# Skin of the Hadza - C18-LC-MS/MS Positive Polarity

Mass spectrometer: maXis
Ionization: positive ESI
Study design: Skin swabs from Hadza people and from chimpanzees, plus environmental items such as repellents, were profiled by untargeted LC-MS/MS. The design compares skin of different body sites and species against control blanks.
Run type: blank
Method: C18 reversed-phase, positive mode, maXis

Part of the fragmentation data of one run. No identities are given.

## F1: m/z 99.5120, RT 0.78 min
strong (>30%): 87.003 88.022 96.010 97.029
medium (5-30%): 76.932 77.998 79.015 84.945 88.001 97.012

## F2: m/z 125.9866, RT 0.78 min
strong (>30%): 84.957 97.991 108.999 115.027 115.954
medium (5-30%): 85.964 120.987

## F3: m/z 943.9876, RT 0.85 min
strong (>30%): 943.983
medium (5-30%): 231.071 290.828 336.918 355.978 356.650 408.347 409.662 432.809 433.885 445.957 484.719 522.835 605.681 657.851 766.700 791.444 796.289 832.675 846.622 846.778
weak (<5%): 286.821

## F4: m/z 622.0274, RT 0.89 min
strong (>30%): 622.026
medium (5-30%): 137.072 168.967 208.960 215.002 217.047 235.011 299.340 306.938 312.933 379.887 390.340 393.970 395.870 413.966 415.971 465.017 470.983 477.990 539.989 569.579 620.366

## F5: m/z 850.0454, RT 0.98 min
strong (>30%): 209.982 419.341 452.189 657.950 808.004 809.025 850.055
medium (5-30%): 125.036 279.971 452.951 471.976 515.958 548.818 601.302 655.983 660.517 673.709 675.672 679.108 687.861 779.527 808.982

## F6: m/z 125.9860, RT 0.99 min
strong (>30%): 84.958 97.993 102.015 106.977 108.992 115.027 116.968
medium (5-30%): 100.853

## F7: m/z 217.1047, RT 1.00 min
strong (>30%): 158.918 160.075 176.931 177.127 177.982 191.016 194.940 212.137 217.106
medium (5-30%): 88.949 106.044 131.001 157.084 158.077 172.106 176.952 187.992 193.948 195.930 201.874 212.951

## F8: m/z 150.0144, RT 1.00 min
strong (>30%): 84.954 104.012 127.008 128.021 132.003 150.014
medium (5-30%): 90.903

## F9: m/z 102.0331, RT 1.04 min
strong (>30%): 79.017 88.021
medium (5-30%): 88.120 89.970 97.027 99.921 100.029

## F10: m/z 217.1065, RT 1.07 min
strong (>30%): 145.103 158.084 172.981 174.995 200.112 212.957 217.108
medium (5-30%): 126.966 132.873 133.925 156.103 156.924 176.937 177.985 189.998 191.005 192.933 194.946 195.941 198.179 198.961 211.964

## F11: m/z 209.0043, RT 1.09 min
strong (>30%): 96.089 124.986 144.002 157.992 161.048 163.937 167.948 167.981 168.951 168.982 175.098 180.014 185.986 186.990 192.001
medium (5-30%): 184.970 186.965

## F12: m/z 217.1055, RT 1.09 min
strong (>30%): 158.084 175.959 204.058 217.106
medium (5-30%): 113.975 115.035 115.983 125.983 146.862 146.970 171.033 172.093 173.078 176.012 177.977 190.033 191.016 193.945 194.946 194.979 195.958 213.948

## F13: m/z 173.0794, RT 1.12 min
strong (>30%): 84.959 114.092 117.977 128.019 131.977 149.960 149.977 150.013 155.101 155.967 157.079 173.081
medium (5-30%): 131.924 132.979 137.977 155.178 156.964

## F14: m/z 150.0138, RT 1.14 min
strong (>30%): 87.045 89.057 104.008 110.005 118.009 128.021 132.004 133.077 146.027 150.014

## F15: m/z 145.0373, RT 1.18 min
strong (>30%): 80.060 84.958 89.054 102.967 113.941 116.968 120.963 122.021 126.990 127.033 127.069 127.994 128.021 134.040 145.036

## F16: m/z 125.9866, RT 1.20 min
strong (>30%): 84.958 88.021 102.967 109.959 124.021 124.050
medium (5-30%): 99.001 106.990 108.986

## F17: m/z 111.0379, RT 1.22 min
strong (>30%): 78.000 79.017 87.939 88.021 91.023 96.008 97.011 97.027 98.004 99.011 106.031 111.041
medium (5-30%): 87.002 100.039 102.032

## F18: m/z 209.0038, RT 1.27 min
strong (>30%): 82.026 87.043 125.020 143.993 157.994 158.979 167.976 168.954 175.099 181.921 185.985 191.959 196.127

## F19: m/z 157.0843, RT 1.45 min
strong (>30%): 80.944 95.974 97.955 97.991 115.956 125.000 126.961 130.976 139.977 157.085
medium (5-30%): 113.024 129.979 137.984

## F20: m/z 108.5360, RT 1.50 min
strong (>30%): 87.002 94.638 97.512 98.511
medium (5-30%): 97.558 99.960 100.201 106.027

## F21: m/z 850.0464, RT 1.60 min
strong (>30%): 292.928 297.938 319.938 347.997 500.473 506.769 543.969 564.013 583.965 586.158 595.839 634.931 650.120 650.672 662.742 670.807 704.991 736.340 807.996 808.129 809.003 850.045

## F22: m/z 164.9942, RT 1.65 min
strong (>30%): 122.976 124.095 135.083 140.983 141.978 142.985 148.033
medium (5-30%): 126.018 126.970 147.067

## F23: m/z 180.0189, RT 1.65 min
strong (>30%): 97.033 100.931 111.961 138.990 139.964 139.981 140.988 143.961 145.926 151.082 155.989 157.972 157.988 158.981 160.985 161.965 162.008 162.997 163.025 165.988
medium (5-30%): 95.968 157.947

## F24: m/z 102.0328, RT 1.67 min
strong (>30%): 79.017 88.022 97.029
medium (5-30%): 84.958 90.019 91.016 91.126 99.871
weak (<5%): 80.924

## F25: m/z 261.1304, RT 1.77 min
strong (>30%): 106.963 109.033 162.003 261.130
medium (5-30%): 104.006 145.005 175.034 198.980 199.120 203.029 221.019 221.045
weak (<5%): 105.094 168.050 199.014

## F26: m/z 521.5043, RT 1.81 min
strong (>30%): 172.103 252.904 298.885 367.771 369.382 387.798 388.472 405.096 415.348 441.765 453.026 455.115 462.918 466.368 473.938 484.125 491.361 494.894 498.482 507.497 507.505 507.522

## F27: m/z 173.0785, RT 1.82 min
strong (>30%): 102.966 104.018 114.094 120.987 126.042 126.956 131.928 132.005 149.986 150.015 151.008 155.071 158.004 159.020 173.081
weak (<5%): 126.064

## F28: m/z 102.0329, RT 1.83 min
strong (>30%): 79.016 88.022 97.029
medium (5-30%): 84.009 84.956 99.003 100.030

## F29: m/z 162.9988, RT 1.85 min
strong (>30%): 121.974 139.982
medium (5-30%): 104.008 122.074 125.984 126.986 128.023 138.983 140.984 143.996 145.046 149.972 163.001

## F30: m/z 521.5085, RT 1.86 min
strong (>30%): 225.908 234.965 242.036 325.231 326.912 343.217 360.918 364.895 374.366 381.354 383.975 417.397 423.500 424.954 448.295 459.737 498.931 498.997 507.500
medium (5-30%): 398.807 419.895 483.784

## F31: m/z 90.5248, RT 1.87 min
strong (>30%): 88.022
medium (5-30%): 77.901 79.014 79.032 88.927

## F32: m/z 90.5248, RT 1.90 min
strong (>30%): 79.018 88.022
medium (5-30%): 87.002

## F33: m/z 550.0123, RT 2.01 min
strong (>30%): 115.958 117.994 291.919 349.825 367.060 371.856 373.352 391.807 400.891 420.312 433.013 436.774 502.344 504.860 505.969 507.499 519.528 520.177 526.993 527.483 527.996 546.948

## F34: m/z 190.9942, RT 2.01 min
strong (>30%): 87.043 167.977
medium (5-30%): 80.945 104.966 105.974 108.944 116.966 119.053 121.972 125.983 130.084 139.981 146.186 149.968 151.968 154.975 165.164 166.980 168.019 168.977 169.975 190.993

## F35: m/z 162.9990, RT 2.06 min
strong (>30%): 139.982
medium (5-30%): 80.942 84.954 97.991 108.070 120.978 122.026 122.965 138.979 140.980 141.981 143.997 144.996 147.055 150.008 152.952 160.992 163.001
weak (<5%): 140.047

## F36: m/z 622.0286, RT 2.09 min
strong (>30%): 622.029
medium (5-30%): 182.968 251.924 265.949 283.883 308.947 391.971 435.962 442.960 463.410 475.996 477.985 484.930 491.140 506.817 525.885 540.077 558.022 570.048 598.228 599.225 615.778

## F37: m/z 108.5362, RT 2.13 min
strong (>30%): 86.011 87.004 96.012 96.999 97.025 106.034
medium (5-30%): 88.977 90.942

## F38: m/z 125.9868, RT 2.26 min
strong (>30%): 84.957 116.966 120.985
medium (5-30%): 108.029 118.960

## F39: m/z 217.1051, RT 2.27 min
strong (>30%): 217.106
medium (5-30%): 87.040 97.967 101.057 128.988 134.990 156.919 158.081 172.015 173.094 175.991 176.939 176.960 190.983 191.011 194.946 204.163 213.948 215.090
weak (<5%): 179.895 191.035

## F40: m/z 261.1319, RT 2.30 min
strong (>30%): 261.131
medium (5-30%): 136.931 144.991 162.003 162.064 169.024 196.886 196.927 202.986 203.030 205.085 215.011 219.005 227.031 237.943 237.971 238.032 238.922 238.950 243.067 250.095

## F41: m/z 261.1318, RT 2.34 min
strong (>30%): 143.996 163.001 203.038 208.240 230.938 261.132
medium (5-30%): 125.026 162.010 190.963 193.007 194.985 203.998 211.009 220.913 221.019 228.011 231.864 237.942 238.038 238.974 242.027 243.055

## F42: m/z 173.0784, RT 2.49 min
strong (>30%): 98.977 109.098 127.044 131.953 132.007 132.084 133.025 150.013 154.995 165.977 169.971 173.079
medium (5-30%): 115.968 131.931 149.033 149.938 154.950
weak (<5%): 75.096 147.931

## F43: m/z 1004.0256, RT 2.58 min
strong (>30%): 944.001
medium (5-30%): 254.127 433.448 445.070 470.885 540.519 547.749 583.059 603.988 605.112 619.220 649.133 761.665 844.355 855.536 863.714 866.632 934.761 943.918 945.004 945.995 980.651

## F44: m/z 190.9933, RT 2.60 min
strong (>30%): 139.981 167.977
medium (5-30%): 87.921 98.959 105.972 119.048 121.999 125.987 130.088 146.049 149.967 154.968 159.026 163.004 165.977 166.980 168.025 168.978 172.957 181.110 183.079 185.955

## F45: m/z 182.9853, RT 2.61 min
strong (>30%): 97.970 141.958 159.970
medium (5-30%): 99.967 100.078 113.961 118.942 124.077 125.035 127.004 128.943 131.974 133.893 140.958 142.961 146.941 159.041 162.005 165.010 166.993 177.977 180.233

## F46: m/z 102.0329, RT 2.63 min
strong (>30%): 79.016 84.961 88.022 97.027
medium (5-30%): 82.043 91.025 100.012
weak (<5%): 98.024

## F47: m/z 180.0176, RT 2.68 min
strong (>30%): 101.949 128.970 157.977 157.995 161.089 162.011 163.109 163.132 164.991 167.977 175.989
medium (5-30%): 121.971 139.961 165.080
weak (<5%): 102.128

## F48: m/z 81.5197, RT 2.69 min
strong (>30%): 79.016
medium (5-30%): 79.052

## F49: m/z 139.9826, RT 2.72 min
strong (>30%): 139.984
medium (5-30%): 82.026 98.956 106.032 108.959 116.969 117.921 121.972 126.959 129.988

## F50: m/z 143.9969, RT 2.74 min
strong (>30%): 84.958 97.967 102.972 104.006 111.006 121.964 122.018 125.985 126.952
medium (5-30%): 81.973 105.950

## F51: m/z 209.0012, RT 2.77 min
strong (>30%): 116.005 116.964 127.991 131.069 140.964 144.000 144.993 145.955 149.940 150.971 158.990 159.967 162.010 167.978 168.012 173.075 175.113 184.979 185.990 186.979 193.007 196.994

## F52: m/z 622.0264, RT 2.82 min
strong (>30%): 622.032
medium (5-30%): 178.924 186.967 212.910 220.071 247.895 287.943 307.119 331.951 345.918 350.943 351.413 351.964 371.976 393.968 413.975 502.158 505.894 524.035 540.012 545.547 604.018

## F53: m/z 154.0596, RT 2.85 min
strong (>30%): 127.035 154.060
medium (5-30%): 77.973 83.042 96.053 118.924 121.045 125.070 128.045 129.045 135.082 135.922 141.049 151.045
weak (<5%): 81.907 113.956 141.013

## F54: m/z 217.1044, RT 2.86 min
strong (>30%): 217.104
medium (5-30%): 82.901 129.978 133.929 133.968 157.999 158.083 173.129 175.935 176.935 187.022 193.004 193.994 194.946 198.966

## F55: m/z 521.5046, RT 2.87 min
strong (>30%): 95.008 231.903 254.094 272.867 293.132 307.108 325.826 330.805 338.954 369.236 384.980 401.873 426.023 430.376 437.117 450.064 454.864 464.403 497.807 498.486 499.004 510.004

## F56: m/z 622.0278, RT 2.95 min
strong (>30%): 316.357 331.958 622.025
medium (5-30%): 178.095 186.962 192.974 230.077 248.915 250.912 290.106 344.053 378.810 383.218 410.922 412.003 499.822 503.768 508.666 520.400 536.695 537.542 540.004

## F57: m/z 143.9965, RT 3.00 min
strong (>30%): 84.042 84.959 97.988 98.968 103.045 104.005 116.004 121.971 122.024 124.050 125.021 125.984 131.955 143.997

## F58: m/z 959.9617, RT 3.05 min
strong (>30%): 245.101 268.115 602.929 659.907 866.943 959.963
medium (5-30%): 172.095 260.157 541.764 563.883 619.537 629.928 696.389 698.757 703.785 724.837 806.312 848.688 849.754 885.818 912.934 921.991

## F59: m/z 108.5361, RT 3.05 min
strong (>30%): 97.030

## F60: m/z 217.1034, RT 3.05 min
strong (>30%): 156.931 175.955 177.980 195.087 198.963 217.102
medium (5-30%): 109.961 125.988 138.049 158.071 159.065 159.992 174.986 176.930 183.102 213.982
weak (<5%): 95.068

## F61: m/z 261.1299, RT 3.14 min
strong (>30%): 161.071 203.030 261.132
medium (5-30%): 81.031 143.997 162.008 162.999 178.925 180.023 189.981 193.055 233.083 235.005 248.908 253.025

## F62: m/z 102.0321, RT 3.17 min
strong (>30%): 79.016 88.021
medium (5-30%): 84.957 90.023 91.028 97.028 100.032

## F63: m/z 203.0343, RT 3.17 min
strong (>30%): 143.995
medium (5-30%): 80.943 84.956 96.936 101.944 107.051 133.976 134.967 139.079 144.994 149.123 151.933 162.003 163.014 178.973 180.023 181.948 189.091 197.117
